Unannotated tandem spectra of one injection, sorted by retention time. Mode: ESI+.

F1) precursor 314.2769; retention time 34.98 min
strong (>30%): 90.9003 149.0073 91.9352 149.9869
medium (5-30%): 254.2410 95.1000 282.0773 85.9667 70.9297 251.0237 96.9453 81.0316 114.0044 84.9640 109.0768 236.0982 225.7923 152.0753

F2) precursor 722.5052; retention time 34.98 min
strong (>30%): 247.0525 89.1170 133.1456
medium (5-30%): 239.1494 148.8993 138.8707 121.0344 448.2699 315.1896 164.9410 291.2200 329.1289 363.1421 85.1126 255.9233 195.1546 360.0189 285.0029

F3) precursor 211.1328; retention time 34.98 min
strong (>30%): 178.9137 165.0020 150.9788
medium (5-30%): 94.9533 123.0741 168.9953 196.9150 109.1055 149.1048 81.0194 132.9997 118.9508 182.9669 192.8713 106.9947 92.9549 121.0709 147.0654

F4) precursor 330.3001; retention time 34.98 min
strong (>30%): 109.0041 95.0741 97.0713 83.0977 148.9409 91.0457 81.0096 68.8891 123.0670 71.0042 111.1029 137.0848 163.0936 121.0494 253.1834 245.2542 132.9872
medium (5-30%): 161.0331

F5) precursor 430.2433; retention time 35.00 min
strong (>30%): 216.0340
medium (5-30%): 138.9474 122.9920 159.0006
weak (<5%): 176.0549 242.0786 114.9090 102.1343 84.0228

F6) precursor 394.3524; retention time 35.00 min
strong (>30%): 88.9155 132.9602
medium (5-30%): 84.9899 56.9956 70.9267 138.9627 195.0507 177.1139 151.0350 107.0181 376.1637 362.1962
weak (<5%): 136.8878 69.0091 341.1535 331.0700 317.0175 330.0856

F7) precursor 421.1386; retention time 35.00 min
strong (>30%): 343.9585 188.9374 205.0065 138.9783 215.0047 362.0836 375.1735
medium (5-30%): 119.0668 102.0748 57.9955 232.9903 217.0090 316.0211 119.9852 287.1224 273.9778 137.0088 315.1133

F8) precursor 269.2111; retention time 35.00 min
strong (>30%): 155.0151 223.0008 84.9660 80.9214 109.0860 133.0085 83.0544 149.0870 107.0561 66.9303 135.0643 95.0734 121.0591 122.9821 97.0761 93.0796 69.0228 204.9883

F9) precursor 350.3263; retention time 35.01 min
strong (>30%): 88.9770 318.1085 150.9349
medium (5-30%): 70.9053 84.9736 133.0210 332.2204 214.1390 315.0705 306.2124 107.0500 244.2202 68.9707 286.1919 300.1344 333.1373 137.0347 258.1122

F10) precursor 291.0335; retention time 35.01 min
strong (>30%): 288.9700 270.9927
medium (5-30%): 273.0907 258.9933
weak (<5%): 160.9332 204.9641 230.9656 128.8724 220.1503 178.9690 122.9531 215.0407 186.9360 94.9317 251.0751 227.0368 246.1977 217.1147

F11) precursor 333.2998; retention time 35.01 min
strong (>30%): 155.0128 116.0216 56.8931 301.0154 316.1955 88.9674 273.2812 70.9395 121.0859
medium (5-30%): 226.9900 315.1956 245.1537 215.2226 101.0237 237.0164 197.1604 120.0733 185.0908

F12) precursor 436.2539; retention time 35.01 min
strong (>30%): 200.9819 128.8869 146.8756
medium (5-30%): 111.0003 182.9861 100.9628 138.9315
weak (<5%): 143.0722 269.2018 255.0919 136.9344 121.0707 357.1666 401.0590 404.4521 88.9971 229.0487 327.2792

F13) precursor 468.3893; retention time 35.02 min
strong (>30%): 89.0057 132.9851 138.9140 271.1301 85.0055 197.2305
medium (5-30%): 436.2105 70.9754 369.1797 102.9646 358.3868 177.0065 131.1745 397.1950 251.0538 334.2973 376.2531 275.0938

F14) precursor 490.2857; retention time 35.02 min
strong (>30%): 102.9336 133.0679 88.9393
medium (5-30%): 409.1491 139.0318 147.0620 128.9679 86.9473 455.5413 130.9633 176.9243 120.9164 140.0163 220.9415 293.0607 105.0711 165.0987 175.2102

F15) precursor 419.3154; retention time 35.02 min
strong (>30%): 148.8969
medium (5-30%): 70.9808 138.8797 56.9577 85.0527 128.9911 201.0241 166.9209 387.1605 119.0385 369.0621
weak (<5%): 338.8477 383.1917 110.8952 146.9014 136.9883 237.0214 401.1563

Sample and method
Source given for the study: grassland soil
MS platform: Orbitrap Fusion
Study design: Water extract of grassland soil from a prairie biological station was analysed by LC-MS as a tutorial dataset.
Preparation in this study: Soil extracted with water; analysed by LC-MS on an Orbitrap Fusion.
Sample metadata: method: Orbitrap Fusion; extract: water; setting: prairie grassland; material: soil
Dataset: Konza Prairie soil LCMS analysis
Tags: soil, metals, grassland
